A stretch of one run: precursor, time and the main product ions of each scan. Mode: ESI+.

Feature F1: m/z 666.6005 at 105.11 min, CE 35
{"mz": [482.2050, 536.4281, 642.9871, 649.0610], "intensity": [47, 100, 65, 52]}

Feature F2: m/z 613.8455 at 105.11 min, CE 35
{"mz": [433.7753], "intensity": [100]}

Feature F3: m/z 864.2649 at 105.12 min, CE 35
{"mz": [428.8001, 743.2460, 774.1618, 777.4922, 804.5225, 845.3792, 847.3592], "intensity": [100, 51, 64, 27, 30, 33, 70]}

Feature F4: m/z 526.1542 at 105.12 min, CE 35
{"mz": [327.3887, 340.2102, 358.1232, 414.1517, 444.1689, 480.6797, 481.3769, 484.4777, 494.4043, 498.3782, 502.6722, 507.9144, 509.5287, 511.0639], "intensity": [36, 29, 55, 66, 40, 40, 33, 41, 100, 66, 51, 66, 36, 42]}

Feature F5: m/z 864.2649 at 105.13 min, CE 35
{"mz": [341.0430, 408.2545, 472.6763, 473.5411, 552.3851, 553.3700, 627.1348, 843.1179, 846.2711, 847.0548, 848.6494], "intensity": [19, 11, 100, 46, 35, 22, 16, 46, 25, 41, 38]}

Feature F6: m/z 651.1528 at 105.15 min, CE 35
{"mz": [271.0675, 433.1517, 475.1829, 519.1624, 565.1923], "intensity": [100, 5, 3, 70, 6]}

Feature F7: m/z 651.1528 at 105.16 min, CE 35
{"mz": [271.0856, 272.1649, 433.1003, 475.2169, 519.2040, 520.1310, 565.1580], "intensity": [100, 28, 4, 4, 63, 30, 7]}

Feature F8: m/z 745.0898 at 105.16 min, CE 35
{"mz": [704.0476, 721.7782], "intensity": [100, 18]}

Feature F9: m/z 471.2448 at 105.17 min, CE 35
{"mz": [218.0777, 289.0057, 321.0648, 370.9862, 406.2075, 411.4240, 418.2622, 424.9188, 429.9903, 442.0409, 442.9405, 447.6907, 450.3330, 451.4526, 459.3065, 460.1917, 462.0731, 467.7536], "intensity": [6, 6, 6, 5, 9, 4, 4, 6, 100, 9, 5, 21, 13, 13, 9, 7, 5, 7]}

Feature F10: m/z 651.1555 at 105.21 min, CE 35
{"mz": [271.0693, 433.1879, 519.1474, 565.1866, 609.7164], "intensity": [100, 3, 61, 7, 3]}

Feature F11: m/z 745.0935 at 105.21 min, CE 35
{"mz": [673.9730, 704.0416, 721.5786], "intensity": [3, 100, 17]}

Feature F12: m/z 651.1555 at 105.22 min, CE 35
{"mz": [271.0743, 272.1764, 403.1428, 434.1556, 519.1364, 520.1848, 565.2202, 607.4845, 610.8409, 631.4566, 637.7016, 643.3586], "intensity": [100, 41, 4, 4, 61, 32, 5, 4, 5, 4, 4, 3]}

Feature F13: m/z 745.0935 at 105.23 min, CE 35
{"mz": [595.9614, 656.9252, 671.8599, 695.0670, 699.6309, 700.7354, 704.0514, 705.0886, 708.5208, 712.8392, 714.1658, 721.7781, 722.5929, 725.2217, 739.0300], "intensity": [3, 4, 7, 4, 8, 10, 75, 100, 4, 4, 4, 21, 16, 6, 9]}

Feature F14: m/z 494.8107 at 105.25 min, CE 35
{"mz": [404.8920, 420.9093, 432.9355, 434.1082, 435.8202, 448.7806, 450.8533, 453.8984, 458.0897, 467.1165, 471.4613, 472.4197, 473.8598, 474.7667, 479.6955, 481.1207, 485.3468, 492.9906], "intensity": [17, 9, 6, 5, 7, 8, 8, 100, 7, 10, 30, 9, 10, 6, 5, 5, 4, 4]}

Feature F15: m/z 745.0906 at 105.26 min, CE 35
{"mz": [654.7762, 670.9703, 673.8416, 704.0046, 720.7245, 721.7180, 724.3253, 727.2505, 729.4699], "intensity": [4, 4, 4, 100, 7, 28, 7, 4, 7]}

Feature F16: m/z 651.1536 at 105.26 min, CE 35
{"mz": [271.0698, 433.1754, 519.1496, 565.3011, 606.9188, 630.4003], "intensity": [100, 4, 61, 4, 3, 6]}

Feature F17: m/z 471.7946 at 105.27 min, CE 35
{"mz": [176.8471, 217.9952, 386.9018, 426.0426, 427.3076, 428.5268, 429.3485, 430.3198, 430.9305, 431.8374, 435.2833, 442.6837, 447.7110, 448.7392, 449.7411, 451.3002, 460.0673, 462.4946], "intensity": [10, 40, 26, 11, 21, 16, 10, 100, 35, 22, 18, 13, 11, 34, 25, 23, 38, 18]}

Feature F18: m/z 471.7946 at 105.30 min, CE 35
{"mz": [217.9436, 387.1074, 423.0981, 426.8938, 429.9601, 430.6588, 431.7270, 434.3439, 441.5413, 443.5108, 449.1698, 450.3556, 451.4623, 452.9221, 457.8950, 462.4215, 463.2320, 466.8287], "intensity": [29, 24, 15, 20, 100, 98, 30, 30, 15, 48, 89, 29, 37, 15, 77, 17, 34, 14]}

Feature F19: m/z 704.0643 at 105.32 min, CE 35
{"mz": [384.1459, 410.0489, 425.9889, 428.2801, 450.1987, 486.1678, 572.0168, 573.2808, 589.9561, 600.1202, 618.0516, 656.1093, 673.9986, 679.8053, 685.7299, 686.4573, 688.1419, 690.4451], "intensity": [14, 21, 33, 15, 26, 100, 62, 37, 16, 12, 28, 31, 48, 13, 11, 21, 13, 14]}

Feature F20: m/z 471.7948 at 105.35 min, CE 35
{"mz": [217.8902, 300.0630, 340.3128, 411.0586, 427.5027, 428.9427, 430.1278, 431.7645, 434.9399, 446.4596, 449.5337, 450.8799, 451.9055, 453.8875, 457.7284, 459.7875, 463.1123, 467.5023], "intensity": [36, 12, 13, 16, 26, 10, 100, 15, 12, 17, 46, 34, 11, 23, 30, 15, 37, 18]}

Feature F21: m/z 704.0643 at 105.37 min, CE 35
{"mz": [342.0104, 384.1106, 410.2324, 426.1300, 427.9935, 437.9885, 450.0488, 486.2314, 511.4843, 571.2924, 572.0240, 573.0814, 599.8791, 618.1426, 656.0754, 666.5808, 673.8968, 685.3756], "intensity": [18, 47, 15, 66, 20, 17, 37, 100, 15, 20, 96, 28, 22, 23, 52, 18, 63, 19]}

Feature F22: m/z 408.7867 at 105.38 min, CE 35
{"mz": [318.1922, 318.8522, 364.0435, 365.1048, 390.7691], "intensity": [7, 100, 8, 4, 6]}

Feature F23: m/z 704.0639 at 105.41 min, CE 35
{"mz": [384.0359, 410.1464, 426.0787, 486.0582, 503.7430, 527.6839, 554.2195, 572.0405, 573.1946, 600.0940, 617.9355, 656.3246, 660.4125, 666.7663, 674.0078, 676.5997, 686.1816, 688.2516], "intensity": [17, 30, 51, 97, 14, 18, 16, 82, 32, 55, 17, 25, 28, 35, 100, 22, 14, 23]}

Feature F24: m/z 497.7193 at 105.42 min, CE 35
{"mz": [363.9983, 369.2364, 406.9230, 435.0356, 441.1030, 446.3073, 452.9032, 456.7227, 466.7320, 469.7104, 470.7749, 474.5130, 475.3142, 477.0008, 480.3229, 483.7189, 484.8501, 489.0492], "intensity": [28, 21, 14, 19, 19, 31, 51, 17, 14, 100, 26, 66, 17, 29, 17, 76, 31, 55]}

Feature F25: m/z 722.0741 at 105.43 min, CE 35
{"mz": [330.1858, 443.4296, 592.5609, 616.6796, 639.7021, 646.2333, 659.7620, 666.4429, 677.4892, 680.2253, 685.3275, 685.9635, 693.0630, 694.5413, 699.2608, 714.1028, 718.5198], "intensity": [21, 18, 45, 26, 19, 18, 23, 19, 30, 14, 65, 19, 23, 27, 36, 100, 21]}

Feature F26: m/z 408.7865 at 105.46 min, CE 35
{"mz": [318.2479, 318.9020, 364.0906, 390.7808], "intensity": [8, 100, 9, 5]}

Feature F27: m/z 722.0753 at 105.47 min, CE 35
{"mz": [502.1801, 531.7787, 574.7276, 632.6921, 634.7662, 639.6158, 659.3803, 665.7574, 677.6476, 684.6822, 694.4435, 697.2329, 703.4810, 704.5720, 706.7510, 709.4941, 712.4948, 713.6507], "intensity": [32, 26, 28, 56, 42, 42, 51, 30, 48, 26, 44, 34, 100, 38, 28, 34, 83, 32]}

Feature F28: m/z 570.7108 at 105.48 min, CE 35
{"mz": [480.8464, 496.8306, 522.4148, 525.6554, 526.5502, 534.8474, 536.8151, 542.9526, 546.8916, 552.4308, 555.7943, 561.7521], "intensity": [50, 100, 4, 5, 5, 4, 3, 4, 5, 3, 13, 3]}

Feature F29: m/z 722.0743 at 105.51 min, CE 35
{"mz": [601.7058, 660.6530, 675.9418, 678.9232, 680.0289, 685.8787, 694.3021, 695.1003, 699.6265, 701.1326, 703.5565, 708.1107, 710.6609, 714.6701], "intensity": [37, 47, 100, 71, 100, 95, 52, 96, 57, 61, 57, 52, 92, 91]}

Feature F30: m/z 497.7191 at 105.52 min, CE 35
{"mz": [208.9097, 384.6697, 407.8842, 422.8675, 423.9142, 435.8516, 438.9781, 440.8039, 452.0733, 453.4656, 455.3837, 460.5104, 468.1635, 469.0100, 474.3589, 485.1608, 487.0513, 491.9893], "intensity": [21, 23, 61, 78, 68, 28, 28, 23, 100, 25, 30, 58, 35, 58, 30, 69, 53, 42]}

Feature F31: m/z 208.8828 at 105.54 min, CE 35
{"mz": [165.0105, 181.1497, 190.7921, 192.9938], "intensity": [6, 4, 100, 18]}

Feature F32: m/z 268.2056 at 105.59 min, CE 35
{"mz": [129.9778, 168.0879, 169.0132, 182.0990, 183.0790, 184.0370, 195.9664, 197.0997, 198.0519, 210.1446, 212.1405, 224.7931, 238.0423, 240.2588, 249.8215, 250.9348, 253.2012, 266.3310], "intensity": [6, 6, 5, 26, 14, 8, 33, 15, 5, 8, 100, 6, 5, 12, 32, 7, 6, 5]}

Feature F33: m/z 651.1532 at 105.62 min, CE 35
{"mz": [271.1382, 433.2552, 475.1349, 519.2167, 565.2500, 607.7197, 623.8256, 633.0654, 641.5207, 644.2574], "intensity": [100, 6, 4, 54, 4, 3, 5, 4, 4, 4]}

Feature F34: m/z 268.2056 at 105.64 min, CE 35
{"mz": [106.9283, 129.9744, 168.0869, 169.1085, 170.1641, 182.1077, 183.0835, 184.1598, 196.1827, 197.1128, 210.2241, 212.1677, 240.0508, 249.8336, 251.0137, 252.2810, 258.7145, 266.2442], "intensity": [3, 4, 5, 5, 5, 34, 12, 9, 17, 10, 7, 100, 5, 31, 3, 9, 3, 4]}

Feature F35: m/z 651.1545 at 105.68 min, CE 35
{"mz": [271.1411, 382.3804, 403.1246, 433.3627, 519.1847, 577.8116, 579.5444, 605.9109, 607.5616, 608.5943, 613.0369, 614.7895, 628.8336, 633.2565], "intensity": [100, 4, 4, 4, 61, 7, 5, 7, 4, 3, 4, 6, 4, 4]}

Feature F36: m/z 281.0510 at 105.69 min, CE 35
{"mz": [249.0041, 262.8201, 265.0178], "intensity": [5, 10, 100]}

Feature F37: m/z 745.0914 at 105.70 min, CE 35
{"mz": [676.0296, 687.5466, 702.2021, 703.6109, 704.2506, 708.7512, 721.6566, 726.6391, 737.9769], "intensity": [27, 44, 25, 23, 91, 100, 84, 83, 15]}

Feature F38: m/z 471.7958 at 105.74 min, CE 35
{"mz": [417.4478, 428.3081, 448.9975, 453.7569, 454.4718, 456.0799, 460.2739, 462.0990], "intensity": [20, 75, 64, 93, 30, 31, 37, 100]}

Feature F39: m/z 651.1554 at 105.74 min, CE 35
{"mz": [271.1449, 475.3890, 519.1860, 524.7457, 565.0779, 577.7459, 606.1269, 620.6378, 622.4804, 633.0481, 633.6811], "intensity": [100, 4, 64, 3, 6, 3, 3, 4, 4, 7, 3]}

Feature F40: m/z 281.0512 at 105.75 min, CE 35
{"mz": [249.0477, 262.8950, 265.0257], "intensity": [6, 10, 100]}

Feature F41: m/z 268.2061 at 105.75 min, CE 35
{"mz": [157.1674, 182.1152, 183.1767, 184.1395, 196.1585, 197.1448, 210.1056, 211.0602, 212.1195, 214.1194, 240.2492, 247.2403, 249.8999, 252.1073, 253.1364, 258.7811], "intensity": [4, 32, 10, 6, 17, 8, 5, 6, 100, 7, 8, 4, 18, 5, 4, 3]}

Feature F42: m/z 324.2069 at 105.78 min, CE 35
{"mz": [212.1389, 268.1365], "intensity": [4, 100]}

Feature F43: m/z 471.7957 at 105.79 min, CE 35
{"mz": [320.0484, 426.9891, 435.1150, 445.1250, 446.3643, 449.8321, 450.6748, 453.6580, 462.1470, 465.2978, 467.1378], "intensity": [34, 37, 25, 28, 55, 55, 34, 100, 43, 52, 31]}

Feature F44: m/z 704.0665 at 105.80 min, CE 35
{"mz": [410.2150, 426.1741, 427.6564, 450.3338, 470.1116, 486.1895, 527.8902, 554.1381, 555.9526, 570.2152, 572.0338, 573.3046, 600.0135, 656.1304, 660.6066, 673.8536, 681.3353, 691.9150], "intensity": [62, 67, 16, 82, 15, 100, 15, 37, 19, 17, 49, 15, 37, 22, 32, 63, 19, 27]}

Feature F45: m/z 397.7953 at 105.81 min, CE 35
{"mz": [204.9637, 306.8755, 323.2336, 323.9971, 326.1251, 337.1461, 351.0390, 351.7917, 369.0667, 376.7343, 379.8048, 383.0423, 384.0747, 387.6931, 395.2280], "intensity": [5, 8, 4, 3, 10, 5, 6, 5, 10, 7, 100, 7, 19, 8, 5]}

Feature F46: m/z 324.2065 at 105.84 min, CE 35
{"mz": [212.0380, 268.1316], "intensity": [3, 100]}

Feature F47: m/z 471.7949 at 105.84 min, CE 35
{"mz": [421.8344, 426.2528, 434.8283, 435.6917, 441.9312, 448.3424, 453.8162, 458.1960, 462.2233, 462.8263, 467.2351], "intensity": [13, 16, 26, 12, 14, 17, 57, 100, 11, 31, 27]}

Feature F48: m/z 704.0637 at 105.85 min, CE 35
{"mz": [326.0699, 410.0216, 426.3320, 436.0928, 437.9708, 449.9901, 486.1957, 572.1749, 597.8185, 599.9512, 618.0460, 642.2006, 656.2293, 667.1091, 674.0804, 675.2383, 681.2905, 686.0822], "intensity": [15, 30, 29, 17, 26, 40, 92, 100, 12, 30, 51, 12, 19, 15, 72, 13, 17, 40]}

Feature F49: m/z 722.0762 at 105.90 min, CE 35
{"mz": [630.2914, 639.6765, 642.8171, 657.9651, 677.5414, 683.5837, 684.2458, 688.6766], "intensity": [22, 33, 54, 45, 39, 25, 42, 100]}

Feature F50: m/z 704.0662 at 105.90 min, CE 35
{"mz": [398.0400, 410.1920, 462.2892, 485.9984, 487.2821, 536.2545, 554.1970, 568.9645, 572.1161, 600.3594, 618.1305, 641.9007, 674.0287, 676.2253, 676.8668, 686.1213, 688.5894, 690.8237], "intensity": [26, 20, 10, 88, 19, 13, 15, 15, 100, 11, 40, 11, 69, 66, 11, 16, 15, 19]}

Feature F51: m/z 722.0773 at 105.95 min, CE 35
{"mz": [588.9055, 620.8192, 675.9985, 676.7741, 690.1632, 703.7975, 717.5517], "intensity": [48, 28, 66, 51, 100, 40, 39]}

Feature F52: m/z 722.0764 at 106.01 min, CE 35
{"mz": [600.8490, 632.5518, 676.3558, 677.5477, 692.8038, 694.3349, 701.1800, 713.2057], "intensity": [100, 43, 43, 47, 74, 69, 52, 60]}

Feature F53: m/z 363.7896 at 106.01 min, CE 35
{"mz": [291.7971, 318.8529, 319.9061, 336.1371, 345.8967, 349.1284, 355.3585], "intensity": [6, 95, 100, 9, 8, 4, 4]}

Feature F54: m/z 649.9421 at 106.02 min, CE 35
{"mz": [557.6862, 606.6773, 613.3222, 616.1899, 623.8216], "intensity": [32, 43, 43, 72, 100]}

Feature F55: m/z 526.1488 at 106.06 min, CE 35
{"mz": [435.8506, 451.8805, 492.3353, 507.8691, 508.5605], "intensity": [53, 100, 23, 56, 23]}

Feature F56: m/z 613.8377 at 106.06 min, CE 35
{"mz": [276.1567, 522.1136, 523.8898, 541.4814, 564.0678, 569.1120, 569.8563], "intensity": [28, 58, 98, 34, 73, 100, 56]}

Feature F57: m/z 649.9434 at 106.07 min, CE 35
{"mz": [482.4542, 612.1512, 612.8297, 623.5833, 636.8304, 645.1353], "intensity": [100, 69, 91, 50, 46, 69]}

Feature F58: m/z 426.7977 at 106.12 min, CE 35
{"mz": [193.1181, 194.1238, 318.8254, 341.9969, 391.6703, 399.2954, 404.3574, 405.0352, 406.9615, 408.9278, 412.7585, 413.9937, 415.7615, 417.4204], "intensity": [43, 39, 21, 16, 61, 39, 43, 27, 49, 73, 100, 25, 25, 88]}

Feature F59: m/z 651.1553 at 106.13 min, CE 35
{"mz": [271.1100, 519.2619, 544.9310, 563.6448, 564.3289, 565.4017, 570.8168, 606.5703, 614.8522, 624.5330, 638.1297], "intensity": [100, 51, 8, 8, 8, 9, 7, 8, 6, 8, 11]}

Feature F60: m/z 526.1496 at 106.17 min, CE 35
{"mz": [221.0406, 384.4644, 435.8636, 451.7823, 453.7989, 469.4471, 490.0667, 497.6935, 503.2881, 507.7339, 510.5563, 516.9553], "intensity": [17, 15, 53, 100, 20, 17, 26, 51, 24, 17, 64, 20]}

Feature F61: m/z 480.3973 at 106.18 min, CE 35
{"mz": [318.9655, 389.7990, 390.7893, 407.8311, 408.6725, 417.7119, 434.8895, 435.8485, 436.8902, 443.4431, 444.2475, 444.8706, 457.0807, 461.7582, 463.1131, 464.8375, 470.8464, 476.2380], "intensity": [43, 100, 17, 4, 5, 3, 46, 29, 7, 9, 4, 3, 4, 7, 8, 5, 5, 3]}

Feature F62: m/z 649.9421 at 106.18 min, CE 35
{"mz": [547.9504, 574.6349, 577.0226, 636.4371], "intensity": [64, 88, 100, 58]}

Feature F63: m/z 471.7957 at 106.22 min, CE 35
{"mz": [360.0115, 433.8128, 454.0066, 458.2574, 466.9017], "intensity": [69, 100, 64, 79, 34]}

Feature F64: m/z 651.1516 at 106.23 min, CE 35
{"mz": [271.2080, 301.2489, 475.1292, 519.2496, 613.6072, 622.4637, 633.7197, 638.0535], "intensity": [100, 20, 30, 42, 36, 25, 70, 36]}

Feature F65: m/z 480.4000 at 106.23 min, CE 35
{"mz": [275.0256, 318.8945, 389.8463, 390.9451, 408.8778, 424.7442, 434.8311, 435.8120, 436.8617, 450.9277, 452.8944, 461.9134, 467.4951], "intensity": [7, 46, 100, 14, 4, 6, 41, 44, 13, 17, 10, 7, 9]}

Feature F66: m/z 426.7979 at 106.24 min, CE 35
{"mz": [341.7496, 364.9474, 381.1890, 391.0369, 404.3886, 417.4391, 421.9388], "intensity": [23, 25, 19, 100, 36, 32, 40]}

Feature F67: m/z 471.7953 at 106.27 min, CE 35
{"mz": [379.8685, 427.8998, 439.2259, 467.3057], "intensity": [58, 50, 41, 100]}

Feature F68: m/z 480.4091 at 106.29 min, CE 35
{"mz": [197.1270, 318.9534, 389.7661, 390.8070, 406.9502, 407.7756, 408.8915, 410.8126, 417.7114, 434.8360, 435.8556, 436.7274, 452.7067, 457.3597, 465.8220, 471.2798, 474.7481], "intensity": [8, 47, 100, 53, 7, 6, 6, 12, 7, 65, 69, 20, 25, 10, 6, 5, 7]}

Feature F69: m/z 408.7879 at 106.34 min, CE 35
{"mz": [318.8750, 364.0251, 394.0185, 399.3274], "intensity": [100, 6, 3, 7]}

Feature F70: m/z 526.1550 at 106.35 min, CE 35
{"mz": [332.8902, 375.8639, 439.1030, 451.7966, 453.0511, 461.5062, 469.3284, 488.9427, 497.7642, 498.6802, 507.8050, 511.9401, 517.4260], "intensity": [9, 7, 11, 100, 11, 7, 8, 18, 17, 17, 10, 21, 13]}

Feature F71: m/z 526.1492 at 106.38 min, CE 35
{"mz": [451.8776, 453.3480, 456.6904, 465.0062, 467.9162, 469.5195, 480.2372, 481.8574, 482.8151, 485.6744, 497.8651], "intensity": [100, 8, 10, 12, 12, 5, 16, 7, 16, 17, 47]}

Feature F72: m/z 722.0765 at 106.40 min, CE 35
{"mz": [656.7197, 692.6763, 713.7077], "intensity": [22, 100, 71]}

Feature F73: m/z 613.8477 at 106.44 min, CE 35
{"mz": [429.4731, 523.6424, 539.6218, 541.8311, 573.3074, 585.5508, 596.4125], "intensity": [40, 100, 40, 40, 37, 40, 77]}

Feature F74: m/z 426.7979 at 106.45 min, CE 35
{"mz": [361.1324, 364.7864, 380.8997, 381.8347, 382.6810, 390.2262, 391.8293, 408.4040, 409.0686, 412.2823, 413.2483, 418.1650], "intensity": [21, 23, 25, 27, 23, 29, 27, 21, 25, 87, 100, 28]}

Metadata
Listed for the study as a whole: Petroselinum crispum, blank sample
Acquired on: LTQ-FT (Thermo Fisher Scientific)
Sample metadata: treatment: cultivation shelf grown, 34S labeled; organism: Petroselinum crispum; cultivar: Paramount; tissue: root
Data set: LC-MS analysis of parsley
